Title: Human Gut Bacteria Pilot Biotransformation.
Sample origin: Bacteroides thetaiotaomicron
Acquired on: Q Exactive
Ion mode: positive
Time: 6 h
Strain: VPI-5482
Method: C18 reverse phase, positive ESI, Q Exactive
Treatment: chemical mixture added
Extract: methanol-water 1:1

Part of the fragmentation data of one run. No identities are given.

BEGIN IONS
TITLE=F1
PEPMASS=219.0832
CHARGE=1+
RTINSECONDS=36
62.9826 8
82.9456 16
84.0814 4
85.0848 2
86.9936 6
90.9773 4
159.0507 66
177.0613 28
202.0567 4
219.0831 100
END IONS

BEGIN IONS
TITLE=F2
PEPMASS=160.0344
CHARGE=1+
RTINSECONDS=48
61.0115 1
63.9986 3
65.9943 3
79.0219 78
80.0212 22
80.0253 68
80.9485 2
81.0177 100
82.0210 70
101.0602 1
END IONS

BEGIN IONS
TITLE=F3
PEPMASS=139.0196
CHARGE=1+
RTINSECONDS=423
56.9657 47
76.9990 13
79.0219 31
86.0042 19
97.0655 6
97.9957 12
107.0005 77
116.0057 100
120.0019 5
125.0108 7
END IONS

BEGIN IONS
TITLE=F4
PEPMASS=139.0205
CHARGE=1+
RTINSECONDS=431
56.9657 51
76.9990 13
79.0219 29
86.0042 14
97.0656 5
97.9960 8
107.0005 77
116.0057 100
120.0020 6
125.0110 6
END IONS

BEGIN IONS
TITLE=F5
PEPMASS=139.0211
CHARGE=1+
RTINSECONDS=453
56.9656 56
76.9989 10
79.0219 28
86.0042 18
97.0654 3
97.9953 7
107.0004 79
116.0057 100
120.0018 4
125.0112 5
END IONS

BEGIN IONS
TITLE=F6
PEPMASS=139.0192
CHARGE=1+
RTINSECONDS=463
56.9656 55
76.9989 9
79.0219 25
86.0042 15
97.0655 3
97.9960 11
107.0004 74
116.0057 100
120.0018 6
125.0110 5
END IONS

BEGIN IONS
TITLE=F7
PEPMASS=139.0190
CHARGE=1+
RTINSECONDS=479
56.9657 68
76.9990 10
79.0220 29
86.0043 17
97.9961 10
107.0005 76
110.9966 2
116.0057 100
120.0017 5
125.0111 6
END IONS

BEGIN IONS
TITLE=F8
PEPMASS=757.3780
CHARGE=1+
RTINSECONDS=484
70.0659 100
183.1131 5
199.1081 23
227.0818 4
227.1030 32
229.1187 12
247.1306 3
267.1347 14
326.1688 3
344.1822 44
END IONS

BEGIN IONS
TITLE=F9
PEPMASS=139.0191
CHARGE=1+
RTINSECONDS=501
56.9657 59
76.9990 10
79.0219 23
86.0042 19
97.9959 10
107.0005 70
110.9971 3
116.0057 100
120.0019 7
125.0109 6
END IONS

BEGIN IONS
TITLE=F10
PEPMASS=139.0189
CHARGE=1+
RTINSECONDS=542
56.9657 65
76.9989 11
79.0219 23
86.0042 18
97.9953 9
107.0005 74
110.9969 4
116.0057 100
120.0019 8
125.0109 5
END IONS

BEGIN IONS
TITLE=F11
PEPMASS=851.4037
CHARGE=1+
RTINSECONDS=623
77.9550 7
91.8913 11
222.8902 8
339.0579 7
370.9739 7
371.1239 7
437.1931 100
503.3480 9
706.0331 8
802.5607 10
END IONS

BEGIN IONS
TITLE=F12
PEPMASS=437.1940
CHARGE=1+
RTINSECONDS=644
57.0708 22
66.0329 4
70.0662 7
203.1035 6
207.1136 12
224.1425 5
308.1962 31
374.2451 20
392.2548 41
437.1940 100
END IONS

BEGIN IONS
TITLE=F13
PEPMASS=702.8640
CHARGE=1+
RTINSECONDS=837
64.9272 2
90.9773 46
108.0950 2
158.9644 41
226.9518 100
294.9405 2
362.9275 15
430.9129 3
END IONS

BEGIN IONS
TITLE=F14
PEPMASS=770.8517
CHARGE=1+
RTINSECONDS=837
90.9773 60
139.1156 2
158.9644 57
208.9190 2
226.9517 100
362.9267 12
430.9142 2
END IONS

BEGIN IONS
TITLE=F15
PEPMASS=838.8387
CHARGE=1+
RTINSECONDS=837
59.9980 2
90.9773 44
158.9643 55
226.9517 100
256.2025 2
362.9268 10
421.4697 3
430.9157 4
751.8003 3
775.5044 3
END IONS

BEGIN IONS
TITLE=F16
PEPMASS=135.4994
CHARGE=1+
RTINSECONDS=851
62.0246 22
71.0299 100
79.0220 6
80.0353 5
83.0385 26
91.0014 11
94.0458 10
100.0248 5
103.0108 7
113.9640 35
END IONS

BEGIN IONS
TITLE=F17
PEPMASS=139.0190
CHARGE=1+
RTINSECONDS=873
56.9657 95
76.9990 13
79.0219 18
86.0042 18
97.9953 9
107.0004 79
113.9641 12
116.0057 100
120.0018 5
125.0108 6
END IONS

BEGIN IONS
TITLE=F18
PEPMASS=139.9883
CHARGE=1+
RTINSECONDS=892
56.9657 16
57.9357 17
98.9619 32
98.9847 80
107.0005 8
107.9983 20
108.9957 9
116.0055 11
116.9725 100
117.0034 33
END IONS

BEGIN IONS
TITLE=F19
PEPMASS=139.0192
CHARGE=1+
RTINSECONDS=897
56.9657 68
76.9990 9
79.0219 35
86.0042 19
95.0094 5
97.9952 8
107.0005 80
113.9642 5
116.0057 100
125.0110 5
END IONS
